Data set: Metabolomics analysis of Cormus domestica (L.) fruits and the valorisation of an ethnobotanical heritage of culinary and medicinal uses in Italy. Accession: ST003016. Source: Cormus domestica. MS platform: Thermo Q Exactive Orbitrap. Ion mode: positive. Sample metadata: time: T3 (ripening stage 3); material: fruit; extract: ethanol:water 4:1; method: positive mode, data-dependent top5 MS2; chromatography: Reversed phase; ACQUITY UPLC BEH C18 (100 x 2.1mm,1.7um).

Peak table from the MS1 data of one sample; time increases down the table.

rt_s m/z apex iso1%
520 217.1797 9.9e5 -
520 217.1042 8.9e5 -
520 301.1322 5.7e5 -
521 251.1979 1.7e6 -
521 393.2245 7.4e5 -
521 302.2840 5.4e5 -
523 172.1694 2.9e6 -
523 290.2841 1.6e6 -
523 362.3050 6.1e5 -
523 364.3207 4.9e5 -
524 340.2578 5.4e5 -
524 317.2086 1.1e6 -
526 476.2640 3.7e6 -
526 446.2536 2.8e6 -
526 281.1382 2.3e6 -
526 462.2483 2.3e6 -
526 444.2378 2.2e6 -
526 329.2298 8.7e5 -
526 227.0823 8.3e5 -
527 119.0852 4.1e6 -
527 135.0802 3.6e6 -
527 243.0958 3.1e6 39
527 867.3712 3.0e6 58
527 499.1635 2.6e6 -
527 614.4412 2.4e6 -
527 488.3003 2.1e6 -
527 846.4421 1.9e6 -
527 505.1805 1.4e6 -
527 333.2034 1.4e6 -
527 523.1303 1.3e6 -
527 515.1360 1.2e6 -
527 525.1268 1.0e6 -
527 247.5960 8.5e5 -
527 502.2799 5.4e5 -
527 228.2320 4.7e5 -
528 197.1535 8.1e5 -
528 348.3259 5.5e6 24
528 318.2790 2.1e6 -
528 340.3573 5.0e5 -
529 141.9584 3.1e6 -
529 211.1691 1.0e6 -
529 233.1510 7.2e5 -
530 207.1350 1.4e6 -
530 186.2215 1.4e6 -
530 212.2371 1.2e6 -
530 217.0680 6.9e5 -
530 219.0263 6.6e5 -
530 167.1428 5.3e5 -
531 301.2848 1.5e6 -
531 263.1978 1.3e6 -
531 419.2400 1.2e6 -
531 223.1667 1.2e6 -
531 509.3237 1.1e6 -
532 323.2191 3.6e6 20
532 165.1636 5.9e5 -
532 243.1354 5.4e5 -
532 203.1794 5.3e5 -
532 527.3343 1.0e6 -
532 228.1956 9.9e5 -
533 335.2190 2.9e6 20
533 296.2195 2.4e6 -
533 186.1850 1.7e6 -
533 295.2266 1.4e6 -
533 330.2637 8.8e5 -
533 208.1670 6.9e5 -
534 145.0494 5.0e6 -
534 254.2476 3.9e6 -
534 241.1770 1.5e6 -
534 361.1981 1.4e6 -
534 367.2453 1.1e6 -
535 271.2265 2.7e6 19
535 237.1457 1.4e6 -
535 247.1666 1.2e6 -
535 239.2003 4.8e5 -
536 257.2108 1.4e6 -
536 265.1408 7.8e5 -
536 338.2605 2.1e6 -
536 265.1772 1.9e6 -
537 221.1170 2.6e6 -
537 191.1792 1.5e6 -
537 198.1850 1.1e6 -
537 153.1272 8.4e5 -
537 256.2632 6.7e5 -
537 161.0959 6.6e5 -
538 230.2476 4.7e6 -
538 337.2347 1.3e6 -
538 259.1303 8.6e5 -
538 283.1879 5.8e5 -
539 319.2242 6.0e6 21
539 297.2423 2.9e6 -
539 279.2314 4.7e5 -
540 415.2112 4.1e6 -
540 354.2847 3.5e6 -
540 149.0959 3.2e6 -
540 453.1670 2.2e6 -
540 289.1793 9.6e5 -
540 103.0752 7.5e5 -
540 325.2355 6.5e5 -
541 318.2789 5.3e6 -
541 173.9848 4.1e6 -
541 227.1639 5.3e6 -
541 145.0494 5.0e6 -
541 295.2269 3.1e6 -
541 338.2608 2.7e6 -
541 195.1378 2.2e6 -
541 330.2633 1.8e6 -
541 213.1479 1.6e6 -
541 409.2557 1.6e6 18
541 259.1664 1.2e6 -
541 309.2425 1.1e6 -
541 277.2161 1.1e6 -
541 149.1323 9.4e5 -
541 263.1615 8.1e5 -
541 221.1509 7.1e5 -
541 293.2104 5.1e5 -
542 348.3256 5.0e6 -
542 141.9584 2.9e6 -
542 333.2033 1.5e6 -
542 191.1792 1.2e6 -
542 209.1898 1.1e6 -
542 135.1166 9.6e5 -
542 209.1534 9.5e5 -
542 365.2295 9.2e5 -
542 269.1721 6.8e5 -
542 290.9864 5.3e5 -
543 91.0524 2.7e6 -
543 212.2370 2.5e6 -
543 311.1612 1.4e6 -
543 134.0963 1.2e6 -
543 223.2054 9.7e5 -
543 76.3245 8.9e5 -
543 297.0496 7.6e5 -
543 335.1834 7.3e5 -
543 165.9877 6.0e5 -
543 304.8943 4.7e5 -
544 221.1897 9.6e5 -
544 200.9734 6.8e5 -
544 261.1826 5.1e5 -
545 241.1772 4.8e6 -
545 183.1354 2.2e6 -
545 281.1726 8.5e5 -
545 265.2139 7.7e5 -
545 377.2657 6.8e5 -
545 292.2244 1.4e6 -
546 302.2840 3.1e6 -
546 453.3359 1.8e6 -
546 267.1565 1.5e6 -
546 223.1689 4.7e5 -
547 325.1983 2.9e6 18
547 272.2582 2.3e6 -
547 140.0680 2.0e6 -
547 294.2402 1.1e6 -
547 405.2611 6.9e5 -
547 347.2190 5.3e5 -
547 245.1745 4.8e5 -
548 338.2606 3.2e6 21
548 141.9584 2.5e6 -
548 349.0597 1.3e6 -
549 267.1930 1.0e6 -
549 257.1509 2.3e6 -
549 290.2840 1.9e6 -
550 331.1878 2.0e6 -
550 365.1357 1.7e6 -
550 337.0746 1.6e6 -
550 321.2400 6.1e5 -
551 161.0959 1.7e6 -
551 244.2633 1.1e6 -
551 203.1065 1.1e6 -
551 263.1980 9.3e5 -
551 323.2555 8.8e5 -
551 241.2160 6.1e5 -
552 397.2559 5.2e5 -
553 437.1931 3.4e6 21
553 293.2086 2.5e6 -
553 267.1565 2.1e6 -
553 361.1982 1.7e6 -
553 287.1980 1.3e6 -
553 353.2299 9.2e5 -
553 115.0388 7.2e5 -
553 339.2155 5.3e5 -
554 285.2423 5.6e5 -
555 249.1848 5.0e6 16
555 141.9584 2.3e6 -
555 271.1666 1.9e6 -
555 301.1773 1.3e6 -
555 378.3211 1.1e6 -
555 119.0854 7.4e5 -
555 294.2404 6.2e5 -
555 383.2767 5.5e5 -
556 281.1722 1.5e6 -
556 256.2633 1.1e6 -
556 259.1903 4.7e5 -
557 309.2035 2.9e6 -
557 453.3359 2.0e6 -
557 407.1759 5.9e5 -
558 195.1378 3.4e6 -
558 357.2010 2.8e6 -
558 277.2159 2.4e6 16
558 333.2033 2.0e6 -
558 309.2422 1.6e6 -
558 383.2105 1.4e6 -
558 213.1485 1.3e6 -
558 219.1741 1.3e6 -
558 311.2210 1.1e6 -
558 393.2609 9.9e5 -
558 342.2634 7.2e5 -
558 363.2503 7.0e5 -
558 397.1896 6.7e5 -
558 367.2327 6.4e5 -
558 351.1839 6.1e5 -
558 351.1932 4.9e5 -
558 191.0853 5.5e6 14
558 277.1198 2.1e6 -
558 149.1323 9.0e5 -
558 292.2245 7.7e5 -
558 271.2265 6.3e5 -
559 221.1507 1.8e6 -
559 256.2996 1.4e6 -
559 279.1929 1.3e6 -
559 457.2767 8.2e5 -
560 173.9848 3.6e6 -
560 349.2346 1.8e6 -
560 104.1068 6.5e5 -
560 341.2682 5.7e5 -
560 327.2513 5.7e5 -
561 163.0751 4.5e6 10
561 318.3153 2.3e6 -
561 381.2609 1.7e6 22
561 343.1537 1.4e6 -
561 289.2136 1.2e6 -
561 185.0570 1.0e6 -
561 267.2317 7.1e5 -
561 177.0910 6.8e5 -
561 360.1800 6.0e5 -
562 273.1459 3.2e6 19
562 195.1016 3.0e6 -
562 379.2451 2.5e6 22
562 200.2007 1.8e6 -
562 283.1878 5.7e5 -
562 509.3234 4.8e6 32
562 141.9584 2.4e6 -
562 487.3415 6.4e5 -
562 307.1880 5.2e5 -
563 201.0883 4.0e6 -
563 159.1166 3.2e6 -
563 161.0959 3.1e6 -
563 255.1927 1.7e6 -
563 305.1506 1.4e6 -
563 177.1271 1.4e6 -
563 175.1115 1.1e6 -
563 193.1224 9.1e5 -
563 349.1409 9.0e5 -
564 273.1822 1.3e6 -
564 251.2002 9.6e5 -
565 255.2428 1.5e6 -
565 251.1639 1.5e6 -
566 217.1042 1.1e6 -
566 137.0596 7.0e5 -
566 299.2193 5.4e5 -
566 181.0493 6.2e6 -
566 511.3392 5.2e6 34
566 317.1148 3.6e6 -
566 324.2167 3.2e6 -
566 338.2321 2.9e6 -
566 363.1113 1.5e6 -
566 369.1282 1.5e6 -
566 361.1982 1.2e6 -
566 135.0802 7.7e5 -
567 333.2034 3.4e6 -
567 286.2739 1.4e6 -
567 311.2210 9.3e5 -
567 278.2477 8.1e5 -
567 191.1427 7.4e5 -
567 421.2922 5.7e5 -
568 280.2610 4.9e6 -
568 240.2684 9.4e5 -
568 281.2086 6.8e5 -
569 349.2710 4.0e6 21
569 313.1432 2.9e6 -
569 211.1091 1.0e6 -
569 309.2785 7.5e5 -
570 338.2662 4.5e6 19
570 318.2402 4.1e6 18
570 326.2453 2.3e6 -
570 98.9840 1.4e6 -
570 296.2583 1.4e6 -
570 271.2201 1.2e6 -
570 312.2299 6.8e5 -
570 509.3239 5.6e5 -
570 487.3414 5.4e5 -
570 295.1667 1.5e6 -
571 324.2165 6.0e6 -
571 338.2321 4.6e6 21
571 259.1902 3.5e6 -
571 363.1110 2.9e6 -
571 369.1281 2.4e6 -
571 121.0283 1.5e6 -
571 310.2008 1.5e6 -
571 323.2192 1.3e6 -
571 387.0775 1.3e6 -
571 93.0545 1.2e6 -
571 352.2475 9.2e5 -
571 481.2040 8.2e5 -
571 403.2815 8.1e5 -
571 379.0834 7.8e5 -
571 407.2036 7.2e5 -
571 243.1355 5.1e5 -
571 435.3079 4.8e5 -
572 310.2351 2.1e6 -
572 391.2453 1.6e6 -
572 173.0782 1.2e6 -
573 377.2660 2.4e6 22
573 347.2552 1.7e6 -
573 191.1792 1.5e6 -
573 355.2839 6.0e5 -
574 346.3100 1.5e6 -
574 366.2921 1.0e6 -
574 348.3257 5.2e6 -
574 493.3288 2.1e6 -
574 315.1934 1.2e6 -
574 339.2136 5.3e5 -
575 91.0543 2.9e6 -
575 141.9584 2.3e6 -
575 83.0816 1.6e6 -
575 91.0525 1.6e6 -
575 293.2448 1.4e6 -
575 240.2681 8.5e5 -
575 359.2548 7.8e5 -
575 337.2724 5.7e5 -
576 361.2216 3.9e6 -
576 378.2486 1.3e6 -
576 495.3443 1.1e6 -
577 222.1825 4.6e6 -
577 317.2084 4.5e6 19
577 333.2033 4.0e6 -
577 277.2160 3.7e6 -
577 293.1721 3.6e6 -
577 291.1929 1.9e6 -
577 311.2212 6.5e5 -
577 261.1826 4.8e5 -
578 285.2422 2.7e6 -
578 393.2607 2.0e6 27
578 271.2265 1.4e6 -
578 284.3310 1.1e6 -
578 149.0058 4.9e5 -
579 187.0573 5.5e5 -
580 455.3515 1.8e6 -
580 287.1979 1.5e6 -
580 423.3080 7.1e5 -
580 191.1792 6.1e5 -
581 365.2660 4.1e6 20
581 473.3622 2.4e6 -
581 275.1980 8.7e5 -
582 303.1694 1.9e6 -
582 235.1665 1.3e6 -
582 451.3027 4.8e5 -
583 265.1772 1.6e6 -
583 379.2816 1.2e6 -
583 305.2448 9.4e5 -
583 298.2740 4.7e5 -
584 313.2736 2.2e6 21
584 157.0833 1.6e6 -
584 467.3492 1.3e6 -
584 299.2579 1.3e6 -
584 281.2473 1.1e6 -
584 347.2190 5.8e5 -
584 425.2872 5.6e5 -
584 445.3132 5.4e5 -
585 320.2559 4.8e6 21
585 310.2374 2.9e6 -
585 141.9584 2.0e6 -
585 280.2634 1.8e6 -
585 255.2316 1.4e6 -
585 342.2999 6.8e5 -
586 349.2347 4.1e6 21
586 290.2325 3.8e6 -
586 291.1929 3.0e6 -
586 231.1589 2.7e6 -
586 104.1068 2.0e6 -
586 411.0934 1.6e6 -
586 345.2033 1.4e6 -
586 139.1116 1.3e6 -
586 107.0490 1.1e6 -
586 228.2320 1.1e6 -
586 318.2636 1.1e6 -
586 121.1010 9.1e5 -
586 391.2451 7.3e5 -
586 419.3131 6.9e5 -
586 407.2764 6.6e5 -
586 255.1930 6.5e5 -
586 267.1573 5.1e5 -
586 120.1018 5.0e5 -
586 339.1904 5.1e6 18
586 283.1490 4.4e6 -
586 361.2710 4.4e6 19
586 309.2422 3.2e6 -
586 305.1309 3.2e6 -
586 339.2892 3.0e6 -
586 365.1997 1.7e6 -
586 107.0701 1.1e6 -
